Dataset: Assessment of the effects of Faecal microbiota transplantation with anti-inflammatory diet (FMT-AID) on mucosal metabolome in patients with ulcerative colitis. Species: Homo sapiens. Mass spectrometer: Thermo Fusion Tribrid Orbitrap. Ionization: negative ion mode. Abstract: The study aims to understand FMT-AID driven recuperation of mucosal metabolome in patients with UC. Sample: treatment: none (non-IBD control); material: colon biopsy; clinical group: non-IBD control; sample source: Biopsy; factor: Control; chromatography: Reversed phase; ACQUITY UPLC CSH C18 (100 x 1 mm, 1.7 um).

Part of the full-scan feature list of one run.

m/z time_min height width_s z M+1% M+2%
446.2259 5.16 2.6e4 9 - - -
196.9856 5.16 2.5e4 53 - - -
429.1993 5.16 2.4e4 16 - - -
407.1575 5.16 2.3e4 7 - - -
343.1302 5.16 2.3e4 7 - - -
373.2095 5.16 1.8e4 11 - - -
486.2318 5.16 1.7e4 7 - - -
488.2364 5.16 1.6e4 34 - - -
583.3602 5.16 1.5e4 7 - - -
222.9848 5.16 1.3e4 176 - - -
587.2685 5.16 1.1e4 7 - - -
243.0988 5.16 1.0e4 12 - - -
197.0931 5.16 9.8e3 12 - - -
112.0232 5.16 8.9e3 75 - - -
288.1567 5.19 1.2e5 16 1 12 -
176.0386 5.19 6.4e4 9 - - -
318.1673 5.19 3.0e4 14 - - -
645.2855 5.19 2.5e4 9 - - -
343.1989 5.19 2.4e4 14 - - -
449.1680 5.19 2.4e4 7 - - -
400.1128 5.19 2.4e4 7 - - -
471.2098 5.19 2.2e4 16 - - -
149.0277 5.19 2.0e4 9 - - -
341.1832 5.19 2.0e4 16 - - -
414.1998 5.19 1.9e4 7 - - -
573.2640 5.19 1.8e4 12 - - -
414.2362 5.19 1.7e4 7 - - -
372.9015 5.19 1.7e4 48 - - -
141.0192 5.19 1.1e4 460 - - -
291.8838 5.19 1.0e4 43 - - -
374.2047 5.19 9.7e3 12 - - -
234.0409 5.19 8.7e3 9 - - -
278.1148 5.22 8.3e4 9 - - -
335.8911 5.22 5.5e4 52 - - -
310.1775 5.22 2.4e4 14 - - -
319.0913 5.22 2.2e4 9 - - -
607.0784 5.22 2.1e4 196 - - -
467.1784 5.22 2.1e4 7 - - -
407.1939 5.22 1.9e4 7 - - -
583.2736 5.22 1.8e4 7 - - -
584.2679 5.22 1.7e4 11 - - -
487.2162 5.22 1.4e4 7 - - -
461.2254 5.22 1.3e4 7 - - -
369.1781 5.22 1.2e4 7 - - -
248.9001 5.22 1.1e4 50 - - -
242.1763 5.22 1.0e4 87 - - -
112.9873 5.22 9.5e3 21 - - -
185.0431 5.25 7.0e4 9 - - -
482.2162 5.25 4.8e4 7 - - -
364.1530 5.25 4.5e4 9 - - -
421.1402 5.25 3.3e4 7 - - -
342.1673 5.25 2.4e4 14 - - -
450.0883 5.25 2.4e4 11 - - -
350.1360 5.25 2.2e4 12 - - -
298.1774 5.25 1.6e4 9 - - -
428.2154 5.25 1.5e4 34 - - -
501.2315 5.25 1.4e4 20 - - -
431.2151 5.25 1.4e4 16 - - -
325.8623 5.25 1.2e4 46 - - -
272.1618 5.28 1.1e5 11 - - -
415.2201 5.28 2.9e4 9 - - -
329.1832 5.28 2.9e4 18 - - -
365.1466 5.28 2.4e4 11 - - -
460.2052 5.28 2.4e4 23 - - -
308.1254 5.28 2.1e4 11 - - -
527.2837 5.28 1.2e4 7 - - -
587.0301 5.28 1.0e4 176 - - -
322.8869 5.28 9.3e3 28 - - -
302.1723 5.31 1.1e5 9 1 15 -
330.2036 5.31 5.9e4 12 1 19 -
402.1997 5.31 4.5e4 12 - - -
289.0808 5.31 2.6e4 9 - - -
292.1305 5.31 2.6e4 14 - - -
360.1415 5.31 2.1e4 9 - - -
305.0815 5.31 2.1e4 16 - - -
517.2266 5.31 1.6e4 11 - - -
328.1516 5.31 1.6e4 14 - - -
357.2146 5.31 1.5e4 9 - - -
356.1460 5.31 1.5e4 16 - - -
383.1552 5.31 1.2e4 7 - - -
378.1637 5.31 9.2e3 14 - - -
260.1042 5.34 6.3e4 9 - - -
316.0862 5.34 3.5e4 12 - - -
458.2259 5.34 2.5e4 28 - - -
422.1571 5.34 2.4e4 7 - - -
714.2956 5.34 2.1e4 7 - - -
300.1931 5.34 2.0e4 18 - - -
124.0402 5.34 1.9e4 483 - - -
368.1441 5.34 1.7e4 12 - - -
389.2043 5.34 1.3e4 11 - - -
614.3523 5.34 1.1e4 7 - - -
615.2636 5.37 8.0e4 9 1 28 -
365.1356 5.37 6.3e4 11 1 26 -
298.1410 5.37 5.4e4 9 - - -
322.1410 5.37 4.4e4 9 - - -
412.2204 5.37 3.2e4 25 - - -
274.1199 5.37 2.5e4 9 - - -
356.1829 5.37 2.4e4 9 - - -
316.1879 5.37 2.3e4 7 - - -
304.1338 5.37 2.2e4 11 - - -
161.0818 5.37 2.2e4 9 - - -
243.0446 5.37 1.9e4 7 - - -
297.1433 5.37 1.5e4 7 - - -
361.1555 5.37 1.3e4 14 - - -
355.1988 5.37 1.3e4 18 - - -
457.2418 5.37 1.3e4 14 - - -
159.1026 5.37 9.7e3 52 - - -
469.2419 5.37 9.6e3 11 - - -
235.1089 5.40 1.2e5 9 1 14 -
387.1887 5.40 1.1e5 12 1 16 -
394.0107 5.40 6.8e4 11 - - -
348.0052 5.40 6.4e4 11 - - -
338.1360 5.40 4.8e4 9 - - -
401.0282 5.40 4.5e4 11 - - -
497.1421 5.40 4.4e4 7 - - -
359.1938 5.40 4.0e4 12 - - -
491.1252 5.40 4.0e4 7 - - -
552.0953 5.40 4.0e4 7 - - -
351.0134 5.40 3.0e4 9 - - -
261.0414 5.40 3.0e4 7 - - -
393.1781 5.40 2.7e4 9 - - -
443.9931 5.40 2.7e4 9 - - -
436.1840 5.40 2.5e4 9 - - -
490.1978 5.40 2.5e4 7 - - -
461.9982 5.40 2.2e4 7 - - -
249.0882 5.40 2.0e4 7 - - -
336.1566 5.40 1.7e4 9 - - -
323.0416 5.40 1.7e4 7 - - -
293.0523 5.40 1.5e4 7 - - -
374.1719 5.40 1.4e4 9 - - -
349.0135 5.40 1.1e4 7 - - -
329.0289 5.40 1.1e4 7 - - -
546.2418 5.40 9.9e3 11 - - -
303.0964 5.40 9.9e3 7 - - -
238.0544 5.40 9.4e3 11 - - -
71.0136 5.40 9.1e3 176 - - -
286.1774 5.43 1.0e5 9 - - -
456.2102 5.43 4.0e4 9 - - -
474.2208 5.43 3.7e4 12 - - -
395.1574 5.43 2.6e4 12 - - -
407.0452 5.43 2.3e4 9 - - -
307.0760 5.43 1.3e4 11 - - -
278.1148 5.46 8.0e4 9 - - -
142.0661 5.46 7.3e4 9 - - -
497.1891 5.46 6.6e4 9 - - -
386.2048 5.46 5.7e4 11 - - -
583.3603 5.46 4.1e4 7 - - -
265.1195 5.46 3.6e4 9 - - -
345.0529 5.46 3.5e4 12 - - -
417.1630 5.46 3.4e4 9 - - -
548.2577 5.46 3.3e4 9 - - -
284.1618 5.46 3.0e4 11 - - -
261.1280 5.46 2.9e4 9 - - -
258.1461 5.46 2.9e4 11 - - -
199.0877 5.46 2.4e4 9 - - -
521.2368 5.46 2.4e4 7 - - -
414.2360 5.46 2.2e4 9 - - -
379.1625 5.46 1.9e4 12 - - -
444.2466 5.46 1.5e4 16 - - -
398.2047 5.46 1.5e4 34 - - -
180.0302 5.46 1.5e4 489 - - -
293.0603 5.46 1.3e4 11 - - -
603.2638 5.46 1.2e4 11 - - -
259.0760 5.49 4.2e4 9 - - -
91.0136 5.49 3.7e4 7 - - -
559.2737 5.49 3.5e4 11 - - -
245.1144 5.49 3.4e4 9 - - -
302.1359 5.49 2.6e4 12 - - -
366.1672 5.49 2.1e4 9 - - -
318.1672 5.49 1.9e4 9 - - -
456.2465 5.49 1.4e4 11 - - -
447.1523 5.49 1.2e4 11 - - -
73.9704 5.49 9.0e3 68 - - -
357.0984 5.49 9.0e3 7 - - -
803.3260 5.52 7.3e4 7 1 43 -
227.1038 5.52 7.0e4 11 - - -
389.1680 5.52 6.3e4 11 - - -
291.0447 5.52 5.4e4 18 - - -
240.9943 5.52 5.0e4 7 - - -
328.1880 5.52 5.0e4 14 - - -
336.1203 5.52 3.9e4 9 - - -
331.0607 5.52 3.8e4 7 - - -
754.2707 5.52 3.3e4 9 - - -
394.0564 5.52 2.1e4 7 - - -
488.1999 5.52 1.2e4 16 - - -
130.0589 5.52 1.2e4 444 - - -
154.9749 5.52 1.1e4 25 - - -
308.1385 5.52 1.1e4 9 - - -
641.2727 5.52 9.1e3 7 - - -
359.1575 5.52 8.8e3 11 - - -
272.1618 5.55 1.2e5 12 - - -
400.1979 5.55 9.2e4 9 - - -
393.1418 5.55 8.8e4 11 1 16 -
249.0382 5.55 6.1e4 9 - - -
219.0511 5.55 5.3e4 11 - - -
416.2153 5.55 4.8e4 11 - - -
319.0970 5.55 4.7e4 9 - - -
308.1254 5.55 3.8e4 11 - - -
295.1400 5.55 3.5e4 9 - - -
295.1277 5.55 3.1e4 18 - - -
